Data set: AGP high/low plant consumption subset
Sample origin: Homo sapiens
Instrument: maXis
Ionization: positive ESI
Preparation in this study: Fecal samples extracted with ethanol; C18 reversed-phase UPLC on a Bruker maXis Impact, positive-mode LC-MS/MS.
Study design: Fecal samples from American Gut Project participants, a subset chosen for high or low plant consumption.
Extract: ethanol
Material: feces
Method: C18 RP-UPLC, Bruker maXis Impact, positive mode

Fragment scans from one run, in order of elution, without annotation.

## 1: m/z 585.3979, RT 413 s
peak_mz | Abund [%]
89.058 | 1
133.086 | 1
171.138 | 2
172.143 | 1
177.112 | 1
199.169 | 1
227.200 | 2
283.263 | 7
284.268 | 1
331.174 | 1
413.251 | 1
582.370 | 3
582.455 | 1
582.867 | 1
583.380 | 2
585.398 | 100

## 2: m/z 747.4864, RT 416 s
peak_mz | Abund [%]
89.061 | 1
227.202 | 2
241.178 | 1
283.264 | 5
284.265 | 4
285.269 | 1
311.293 | 1
491.249 | 1
511.374 | 1
571.391 | 1
701.480 | 1
743.494 | 1
743.539 | 2
744.500 | 2
745.506 | 6
747.486 | 100

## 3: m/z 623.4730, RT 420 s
peak_mz | Abund [%]
89.059 | 5
133.086 | 7
177.110 | 2
283.265 | 11
297.279 | 100
298.282 | 17

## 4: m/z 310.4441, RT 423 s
peak_mz | Abund [%]
79.087 | 55
81.103 | 22
83.119 | 79
86.096 | 20
95.127 | 96
100.118 | 100
107.131 | 22
109.147 | 60
111.126 | 28
114.141 | 23
128.161 | 28
135.176 | 82
141.186 | 30
142.182 | 34
149.195 | 64
153.191 | 23
156.204 | 42
219.134 | 23

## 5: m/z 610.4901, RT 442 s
peak_mz | Abund [%]
89.059 | 3
133.086 | 4
311.295 | 100
312.298 | 17
313.302 | 2
593.464 | 7
610.490 | 5

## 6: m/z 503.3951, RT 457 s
peak_mz | Abund [%]
171.138 | 84
172.141 | 6
199.170 | 5
227.201 | 100
228.204 | 11
311.294 | 4

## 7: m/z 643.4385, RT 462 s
peak_mz | Abund [%]
147.115 | 1
227.201 | 2
255.233 | 1
283.265 | 1
311.296 | 3
312.300 | 2
313.303 | 1
343.338 | 1
359.164 | 1
597.433 | 1
640.447 | 1
640.493 | 1
641.458 | 11
643.439 | 100

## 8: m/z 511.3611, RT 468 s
peak_mz | Abund [%]
89.059 | 2
227.203 | 2
228.203 | 1
239.143 | 1
311.302 | 1
313.299 | 1
339.324 | 1
491.429 | 1
492.429 | 1
509.384 | 1
511.361 | 100

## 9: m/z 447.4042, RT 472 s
peak_mz | Abund [%]
83.084 | 3
85.100 | 9
87.042 | 2
89.059 | 53
97.101 | 4
99.113 | 4
107.069 | 4
111.115 | 2
113.129 | 3
133.085 | 19
151.095 | 5
155.176 | 3
177.112 | 9
195.121 | 29
311.293 | 100
312.297 | 24
313.298 | 3
447.406 | 8

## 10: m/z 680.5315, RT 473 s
peak_mz | Abund [%]
199.169 | 99
200.173 | 11
227.201 | 100
228.204 | 14
311.295 | 5
680.531 | 39

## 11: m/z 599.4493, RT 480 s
peak_mz | Abund [%]
597.434 | 100
599.448 | 74

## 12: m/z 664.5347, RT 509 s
peak_mz | Abund [%]
171.137 | 26
172.142 | 3
199.169 | 14
200.174 | 2
227.200 | 100
228.204 | 15
255.232 | 12
283.264 | 27
284.267 | 4
664.537 | 22

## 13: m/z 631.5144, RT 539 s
peak_mz | Abund [%]
199.168 | 4
227.200 | 100
228.204 | 14
255.232 | 99
256.235 | 17
283.263 | 5

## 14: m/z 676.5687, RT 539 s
peak_mz | Abund [%]
171.138 | 41
172.141 | 7
199.169 | 8
200.176 | 3
215.164 | 2
227.201 | 95
228.204 | 12
255.232 | 100
256.235 | 17
257.235 | 2
283.263 | 8
284.268 | 3
311.294 | 37
312.297 | 8
676.571 | 48

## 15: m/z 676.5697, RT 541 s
peak_mz | Abund [%]
171.139 | 10
199.169 | 15
227.200 | 98
228.204 | 18
229.209 | 3
255.233 | 100
256.236 | 17
257.239 | 3
283.264 | 8
311.294 | 11
312.299 | 4
676.573 | 28

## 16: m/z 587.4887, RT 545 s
peak_mz | Abund [%]
199.170 | 8
200.171 | 2
227.201 | 92
228.202 | 10
255.232 | 100
256.235 | 13
257.239 | 2
283.263 | 14
284.265 | 4
362.187 | 2

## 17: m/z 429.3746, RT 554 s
peak_mz | Abund [%]
81.068 | 9
95.083 | 6
107.086 | 8
121.063 | 7
135.079 | 7
136.090 | 6
149.098 | 18
164.084 | 17
165.091 | 100
166.097 | 8
177.090 | 12
204.114 | 6
205.124 | 15
304.234 | 7
317.256 | 6
412.367 | 13
427.395 | 24
429.374 | 93

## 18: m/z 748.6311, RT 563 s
peak_mz | Abund [%]
199.173 | 4
227.201 | 46
228.204 | 8
255.233 | 27
256.235 | 4
282.320 | 1
283.264 | 39
284.266 | 7
285.266 | 1
309.278 | 2
311.296 | 2
312.297 | 2
745.516 | 1
748.633 | 100

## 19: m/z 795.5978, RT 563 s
peak_mz | Abund [%]
199.169 | 1
227.200 | 9
228.202 | 2
255.233 | 4
256.235 | 1
283.263 | 7
284.268 | 1
309.283 | 1
310.284 | 2
513.359 | 1
595.418 | 1
791.540 | 1
791.649 | 1
792.564 | 2
792.654 | 13
793.490 | 1
793.658 | 8
795.598 | 100

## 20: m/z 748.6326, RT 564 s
peak_mz | Abund [%]
199.171 | 3
200.181 | 1
227.200 | 44
228.203 | 5
229.208 | 1
255.233 | 22
256.234 | 7
257.237 | 1
283.264 | 35
284.271 | 7
285.269 | 1
309.278 | 6
310.281 | 1
311.299 | 3
746.571 | 1
746.622 | 3
748.632 | 100

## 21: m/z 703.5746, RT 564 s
peak_mz | Abund [%]
199.168 | 5
227.201 | 100
228.204 | 13
255.232 | 50
256.237 | 6
283.264 | 95
284.267 | 17
285.272 | 3
311.297 | 7

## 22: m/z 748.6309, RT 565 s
peak_mz | Abund [%]
199.166 | 3
227.202 | 100
228.203 | 6
229.199 | 2
255.232 | 26
256.233 | 6
283.264 | 54
284.270 | 8
309.279 | 31
310.280 | 8
311.295 | 8
469.307 | 2
746.510 | 2
746.608 | 11
748.631 | 78

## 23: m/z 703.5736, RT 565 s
peak_mz | Abund [%]
83.085 | 3
97.099 | 2
146.977 | 2
199.170 | 23
200.174 | 5
227.201 | 90
228.205 | 15
229.214 | 2
255.231 | 45
256.232 | 6
283.264 | 100
284.270 | 16
311.295 | 23
312.298 | 2
322.172 | 3
701.472 | 2

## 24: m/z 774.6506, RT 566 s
peak_mz | Abund [%]
117.092 | 2
227.202 | 49
228.208 | 6
284.266 | 4
309.281 | 39
310.291 | 8
311.276 | 3
372.241 | 3
422.385 | 3
753.667 | 3
769.474 | 2
770.461 | 2
770.592 | 100
771.592 | 60
771.701 | 2
772.009 | 2
772.593 | 19
774.649 | 80

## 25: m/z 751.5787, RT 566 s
peak_mz | Abund [%]
86.064 | 1
123.120 | 1
149.113 | 1
152.075 | 1
227.205 | 5
228.203 | 1
255.231 | 1
256.237 | 1
283.264 | 4
284.271 | 2
311.293 | 1
551.396 | 1
552.394 | 1
748.544 | 1
748.638 | 5
749.567 | 1
749.639 | 4
751.579 | 100

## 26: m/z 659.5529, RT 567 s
peak_mz | Abund [%]
227.203 | 93
228.207 | 15
255.235 | 92
256.238 | 18
283.266 | 100
284.271 | 23

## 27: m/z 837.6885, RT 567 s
peak_mz | Abund [%]
161.143 | 1
227.201 | 3
233.180 | 1
283.267 | 2
311.301 | 3
312.299 | 1
313.300 | 2
401.374 | 1
510.417 | 1
657.428 | 1
805.575 | 1
833.611 | 2
834.596 | 1
834.681 | 2
834.748 | 3
835.584 | 3
835.663 | 1
837.691 | 100

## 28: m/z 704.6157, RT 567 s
peak_mz | Abund [%]
95.084 | 4
125.132 | 5
199.159 | 4
227.205 | 67
228.207 | 24
255.237 | 52
256.237 | 14
263.251 | 5
276.169 | 5
283.270 | 47
284.273 | 14
285.273 | 5
310.314 | 4
311.303 | 7
312.297 | 7
313.281 | 5
700.988 | 5
704.615 | 100

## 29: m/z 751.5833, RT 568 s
peak_mz | Abund [%]
85.101 | 2
151.093 | 2
196.130 | 2
227.207 | 10
242.169 | 2
255.237 | 7
256.245 | 3
283.266 | 14
284.270 | 3
317.291 | 2
327.295 | 2
481.279 | 2
747.522 | 4
748.192 | 2
748.555 | 3
748.645 | 9
749.649 | 8
751.584 | 100

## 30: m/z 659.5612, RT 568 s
peak_mz | Abund [%]
199.170 | 7
227.206 | 100
228.209 | 16
229.208 | 3
255.237 | 54
256.239 | 8
283.269 | 85
284.275 | 14
311.303 | 3
657.372 | 2

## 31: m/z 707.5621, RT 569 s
peak_mz | Abund [%]
117.094 | 1
199.175 | 1
227.211 | 4
228.213 | 2
255.240 | 3
256.235 | 1
283.271 | 4
284.273 | 2
310.293 | 1
311.317 | 1
585.573 | 1
587.437 | 1
704.530 | 3
704.626 | 11
705.465 | 1
705.538 | 1
705.624 | 7
707.563 | 100

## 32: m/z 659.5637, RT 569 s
peak_mz | Abund [%]
85.101 | 5
183.073 | 2
185.139 | 2
188.822 | 3
199.177 | 23
227.207 | 68
228.208 | 12
255.239 | 53
256.244 | 11
283.271 | 100
284.272 | 6
311.304 | 15
359.295 | 2
380.346 | 2
477.396 | 2

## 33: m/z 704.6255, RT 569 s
peak_mz | Abund [%]
85.103 | 16
109.104 | 13
123.118 | 12
183.171 | 9
186.119 | 9
194.999 | 8
227.208 | 100
228.175 | 10
228.216 | 24
233.167 | 13
255.241 | 46
283.236 | 10
283.273 | 64
284.256 | 9
309.295 | 24
311.302 | 28
659.734 | 15
702.664 | 11

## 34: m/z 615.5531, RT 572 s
peak_mz | Abund [%]
95.089 | 5
111.087 | 4
111.118 | 2
125.102 | 2
227.213 | 86
228.218 | 9
229.964 | 2
255.244 | 68
256.259 | 7
277.261 | 3
283.278 | 100
284.280 | 24
286.173 | 2
311.321 | 4
432.395 | 2
485.343 | 2
613.365 | 3
613.394 | 2

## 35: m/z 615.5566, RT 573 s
peak_mz | Abund [%]
81.075 | 4
83.089 | 2
95.891 | 2
97.110 | 2
101.101 | 2
161.143 | 5
176.129 | 2
227.214 | 100
227.283 | 3
228.217 | 13
255.246 | 57
256.250 | 15
283.278 | 74
284.284 | 14
299.274 | 3
311.311 | 9
313.333 | 3
613.370 | 5

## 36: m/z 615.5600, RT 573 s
peak_mz | Abund [%]
109.106 | 2
115.083 | 2
199.176 | 6
227.215 | 98
228.220 | 11
229.029 | 2
229.230 | 2
242.302 | 3
255.250 | 54
256.254 | 9
283.281 | 100
284.286 | 16
311.312 | 7
312.315 | 3
405.344 | 2
598.593 | 2
613.373 | 4
613.588 | 4

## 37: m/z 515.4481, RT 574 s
peak_mz | Abund [%]
88.082 | 3
89.011 | 11
93.076 | 3
95.090 | 2
115.028 | 25
116.030 | 6
125.141 | 2
142.997 | 4
143.026 | 100
144.029 | 9
145.031 | 3
161.036 | 15
162.039 | 3
327.224 | 3
329.239 | 20
330.240 | 6

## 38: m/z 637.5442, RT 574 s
peak_mz | Abund [%]
109.106 | 5
149.141 | 3
227.216 | 9
282.338 | 3
295.181 | 2
309.301 | 14
311.328 | 3
373.429 | 3
399.294 | 3
616.697 | 3
631.577 | 3
633.651 | 2
634.497 | 2
634.660 | 2
635.430 | 2
637.544 | 100

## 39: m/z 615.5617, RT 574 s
peak_mz | Abund [%]
81.072 | 14
173.152 | 6
199.182 | 20
211.219 | 7
227.216 | 86
228.214 | 6
255.246 | 61
256.249 | 10
257.257 | 5
283.206 | 11
283.281 | 100
284.280 | 14
311.313 | 5
452.529 | 4
612.474 | 6
612.516 | 6
613.396 | 12
613.461 | 4

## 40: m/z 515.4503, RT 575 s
peak_mz | Abund [%]
89.011 | 19
115.032 | 4
143.026 | 100
144.029 | 4
145.024 | 9
161.039 | 10
179.049 | 2
329.228 | 2
330.240 | 3

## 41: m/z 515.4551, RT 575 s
peak_mz | Abund [%]
89.012 | 18
105.006 | 2
115.031 | 12
143.027 | 100
144.028 | 3
145.019 | 3
161.041 | 14
179.058 | 4
329.240 | 12
330.246 | 2

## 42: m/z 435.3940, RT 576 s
peak_mz | Abund [%]
85.107 | 6
89.066 | 5
98.991 | 100
100.996 | 5
117.000 | 11
267.196 | 5

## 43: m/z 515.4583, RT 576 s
peak_mz | Abund [%]
89.012 | 19
90.015 | 3
107.025 | 2
115.032 | 9
116.033 | 3
143.028 | 100
144.032 | 7
161.042 | 20
281.125 | 2
301.248 | 4
305.345 | 3
329.246 | 8
330.240 | 2
512.548 | 4
513.692 | 3

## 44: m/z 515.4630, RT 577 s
peak_mz | Abund [%]
89.002 | 9
89.011 | 12
115.030 | 16
143.028 | 100
144.028 | 9
145.027 | 14
176.091 | 11
316.336 | 4
329.234 | 8
336.832 | 6
414.444 | 8
470.420 | 6

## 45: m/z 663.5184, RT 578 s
peak_mz | Abund [%]
147.132 | 3
251.072 | 7
327.110 | 31
328.115 | 7
383.178 | 20
384.184 | 6
439.246 | 48
440.249 | 9
441.261 | 3
495.315 | 52
496.321 | 11
497.323 | 4
551.382 | 34
552.386 | 10
607.450 | 86
608.455 | 29
609.460 | 7
663.521 | 100

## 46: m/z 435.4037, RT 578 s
peak_mz | Abund [%]
98.993 | 100
100.999 | 4
117.004 | 17
210.107 | 2

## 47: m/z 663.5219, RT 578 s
peak_mz | Abund [%]
147.130 | 2
251.073 | 8
252.076 | 2
307.140 | 3
327.112 | 24
328.112 | 3
383.181 | 23
384.180 | 6
439.250 | 47
440.251 | 9
495.315 | 50
496.318 | 13
551.388 | 30
552.390 | 6
607.453 | 71
608.460 | 31
609.463 | 6
663.523 | 100

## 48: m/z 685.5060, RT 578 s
peak_mz | Abund [%]
110.115 | 5
169.141 | 4
255.261 | 3
283.285 | 4
310.312 | 5
311.334 | 8
312.313 | 4
496.330 | 2
664.650 | 2
665.546 | 1
665.695 | 2
671.499 | 5
681.608 | 5
682.695 | 5
683.608 | 3
683.708 | 2
685.507 | 100

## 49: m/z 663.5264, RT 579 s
peak_mz | Abund [%]
147.130 | 3
251.073 | 10
307.144 | 6
327.115 | 27
328.113 | 3
383.181 | 21
384.187 | 6
439.252 | 36
440.256 | 10
495.322 | 38
496.326 | 11
551.393 | 26
552.392 | 8
553.398 | 2
607.457 | 83
608.462 | 26
609.465 | 6
663.527 | 100

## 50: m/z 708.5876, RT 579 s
peak_mz | Abund [%]
148.138 | 10
327.111 | 24
328.124 | 25
383.178 | 38
439.249 | 47
440.249 | 20
495.320 | 91
496.319 | 18
498.327 | 8
551.393 | 56
607.460 | 43
608.441 | 8
663.521 | 100
664.526 | 49
665.536 | 15
704.618 | 11
706.704 | 12
708.591 | 23

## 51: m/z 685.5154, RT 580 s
peak_mz | Abund [%]
81.041 | 7
251.287 | 7
262.286 | 10
263.265 | 6
280.291 | 6
285.307 | 7
311.330 | 14
317.329 | 10
384.383 | 5
385.433 | 8
439.254 | 5
496.952 | 6
646.717 | 7
664.698 | 14
665.679 | 6
682.721 | 15
683.709 | 15
685.515 | 100

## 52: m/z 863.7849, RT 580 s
peak_mz | Abund [%]
95.095 | 4
227.226 | 75
228.229 | 15
235.033 | 3
250.058 | 3
253.255 | 3
255.262 | 90
256.265 | 23
271.254 | 5
282.285 | 2
283.297 | 100
284.299 | 13
286.327 | 3
311.330 | 77
312.337 | 18
313.306 | 3
315.272 | 2
327.327 | 4

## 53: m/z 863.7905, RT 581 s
peak_mz | Abund [%]
140.036 | 3
227.228 | 100
228.206 | 2
228.231 | 23
255.262 | 82
256.268 | 6
283.201 | 3
283.298 | 79
284.301 | 10
285.306 | 5
299.261 | 3
299.294 | 5
311.333 | 91
312.338 | 12
313.344 | 5
387.354 | 4
400.397 | 2
859.728 | 3

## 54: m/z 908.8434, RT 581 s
peak_mz | Abund [%]
227.228 | 43
228.235 | 6
233.196 | 6
255.264 | 36
256.265 | 5
283.299 | 28
284.298 | 7
309.316 | 17
310.319 | 8
311.332 | 41
312.332 | 16
405.375 | 5
415.391 | 5
441.845 | 4
546.489 | 5
701.547 | 5
742.688 | 7
908.851 | 100

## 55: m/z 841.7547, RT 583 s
peak_mz | Abund [%]
227.231 | 1
228.240 | 1
255.267 | 2
256.268 | 1
284.305 | 1
312.341 | 1
837.803 | 1
838.802 | 1
841.755 | 100

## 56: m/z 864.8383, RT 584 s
peak_mz | Abund [%]
154.012 | 4
227.235 | 33
228.237 | 5
255.270 | 13
256.270 | 5
271.259 | 2
283.302 | 23
284.322 | 4
299.301 | 3
309.323 | 3
311.340 | 7
403.257 | 3
447.271 | 3
459.284 | 5
655.548 | 3
849.743 | 3
862.828 | 4
864.836 | 100

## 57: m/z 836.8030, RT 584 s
peak_mz | Abund [%]
89.073 | 3
95.098 | 4
99.092 | 4
199.122 | 3
227.233 | 86
228.234 | 11
229.245 | 4
255.270 | 35
256.271 | 8
283.305 | 59
284.310 | 21
311.338 | 100
312.349 | 9
387.371 | 4
594.078 | 3
726.600 | 3
797.536 | 4
836.806 | 60

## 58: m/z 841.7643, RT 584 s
peak_mz | Abund [%]
227.234 | 1
228.242 | 1
255.270 | 1
256.272 | 1
283.305 | 1
309.328 | 1
311.343 | 1
312.344 | 1
837.808 | 2
838.825 | 1
841.764 | 100

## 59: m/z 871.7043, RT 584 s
peak_mz | Abund [%]
445.264 | 7
446.279 | 11
447.279 | 6
459.277 | 10
460.296 | 20
461.299 | 13
476.324 | 5
477.337 | 6
506.304 | 9
533.333 | 37
534.332 | 16
592.358 | 18
593.362 | 52
594.366 | 17
867.783 | 98
868.786 | 70
869.801 | 18
871.705 | 100

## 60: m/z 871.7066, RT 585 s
peak_mz | Abund [%]
432.260 | 6
445.273 | 7
446.282 | 5
447.285 | 5
459.290 | 10
460.297 | 19
461.303 | 16
462.316 | 5
505.304 | 10
533.339 | 40
534.343 | 16
592.360 | 22
593.369 | 57
594.370 | 18
867.788 | 100
868.790 | 70
869.792 | 26
871.710 | 85

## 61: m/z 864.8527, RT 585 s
peak_mz | Abund [%]
149.154 | 4
175.158 | 5
227.238 | 16
228.222 | 4
255.267 | 31
256.284 | 7
283.306 | 15
309.321 | 23
311.344 | 19
313.356 | 5
445.274 | 7
460.304 | 6
461.325 | 4
533.338 | 6
593.363 | 8
862.804 | 5
862.859 | 13
864.851 | 100

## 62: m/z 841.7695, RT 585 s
peak_mz | Abund [%]
227.235 | 3
255.270 | 1
256.277 | 1
283.311 | 1
309.329 | 1
311.347 | 2
312.344 | 1
557.447 | 1
837.814 | 1
838.821 | 1
839.818 | 1
841.769 | 100

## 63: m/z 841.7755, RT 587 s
peak_mz | Abund [%]
205.247 | 2
227.241 | 3
255.277 | 3
256.275 | 1
283.285 | 1
283.314 | 1
285.324 | 1
309.327 | 1
311.349 | 1
547.444 | 1
586.495 | 1
638.596 | 1
641.565 | 2
836.747 | 1
837.827 | 4
838.819 | 1
839.818 | 2
841.780 | 100

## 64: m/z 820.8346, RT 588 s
peak_mz | Abund [%]
121.122 | 4
227.243 | 21
228.241 | 7
255.275 | 22
275.160 | 2
283.316 | 20
284.315 | 2
309.332 | 9
311.303 | 2
311.354 | 5
312.367 | 4
337.365 | 3
449.516 | 4
507.356 | 2
818.837 | 8
820.833 | 100

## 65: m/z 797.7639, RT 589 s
peak_mz | Abund [%]
227.242 | 1
255.278 | 1
284.330 | 1
309.332 | 1
311.350 | 1
312.353 | 1
793.803 | 2
794.805 | 2
797.763 | 100

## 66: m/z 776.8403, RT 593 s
peak_mz | Abund [%]
139.105 | 2
227.254 | 4
229.746 | 2
248.184 | 3
248.232 | 3
255.289 | 13
256.293 | 3
283.329 | 5
284.293 | 2
285.339 | 3
309.356 | 10
311.363 | 20
323.355 | 3
355.414 | 4
551.516 | 3
773.708 | 3
774.810 | 4
776.840 | 100

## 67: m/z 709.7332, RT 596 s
peak_mz | Abund [%]
189.110 | 1
255.295 | 1
283.329 | 1
294.180 | 1
311.364 | 1
706.798 | 1
707.617 | 1
707.662 | 1
707.798 | 1
709.733 | 100

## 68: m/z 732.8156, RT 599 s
peak_mz | Abund [%]
107.105 | 3
164.153 | 2
227.255 | 11
228.270 | 3
253.119 | 3
255.293 | 24
256.299 | 8
283.331 | 8
309.330 | 6
311.372 | 18
312.314 | 3
312.371 | 7
503.531 | 2
686.768 | 3
729.787 | 3
730.369 | 5
730.703 | 10
732.815 | 100

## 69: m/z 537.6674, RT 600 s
peak_mz | Abund [%]
93.093 | 2
109.131 | 3
168.139 | 2
171.158 | 3
175.188 | 3
199.176 | 3
227.205 | 2
233.185 | 3
254.316 | 3
282.349 | 100
283.303 | 2
283.351 | 21
284.356 | 3
310.385 | 3
369.354 | 2
442.475 | 2
537.668 | 43

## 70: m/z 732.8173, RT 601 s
peak_mz | Abund [%]
89.081 | 6
120.109 | 6
133.150 | 6
227.259 | 29
250.732 | 6
255.295 | 54
256.306 | 9
283.336 | 15
309.359 | 45
310.360 | 14
311.369 | 13
729.152 | 6
729.604 | 6
729.695 | 6
730.662 | 6
730.706 | 7
730.802 | 10
732.817 | 100

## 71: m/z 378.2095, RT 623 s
peak_mz | Abund [%]
84.960 | 16
126.987 | 17
138.985 | 21
146.990 | 17
237.061 | 14
255.085 | 14
316.864 | 14
331.134 | 13
333.163 | 19
335.170 | 78
336.173 | 22
337.184 | 30
350.833 | 13
351.181 | 17
353.181 | 46
354.173 | 15
355.191 | 100
356.193 | 49

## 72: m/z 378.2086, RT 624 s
peak_mz | Abund [%]
84.959 | 16
138.985 | 10
142.001 | 8
146.989 | 10
187.007 | 12
226.045 | 9
241.042 | 9
315.158 | 11
331.223 | 9
333.179 | 10
335.167 | 40
336.174 | 27
337.175 | 14
351.163 | 12
353.185 | 39
354.173 | 9
355.191 | 100
356.195 | 40

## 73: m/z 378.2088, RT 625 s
peak_mz | Abund [%]
127.993 | 16
227.199 | 9
239.158 | 8
243.066 | 10
271.092 | 15
314.853 | 10
331.126 | 15
331.856 | 10
332.862 | 10
333.159 | 10
335.167 | 68
336.176 | 15
337.182 | 27
351.160 | 14
353.179 | 19
355.193 | 100
355.841 | 8
356.195 | 15

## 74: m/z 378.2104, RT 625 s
peak_mz | Abund [%]
127.992 | 11
163.021 | 8
165.034 | 10
183.046 | 8
205.042 | 8
226.895 | 15
227.196 | 10
286.855 | 9
291.104 | 8
333.161 | 9
335.168 | 72
336.168 | 17
337.178 | 20
343.337 | 8
351.183 | 13
353.179 | 25
355.195 | 100
356.200 | 43
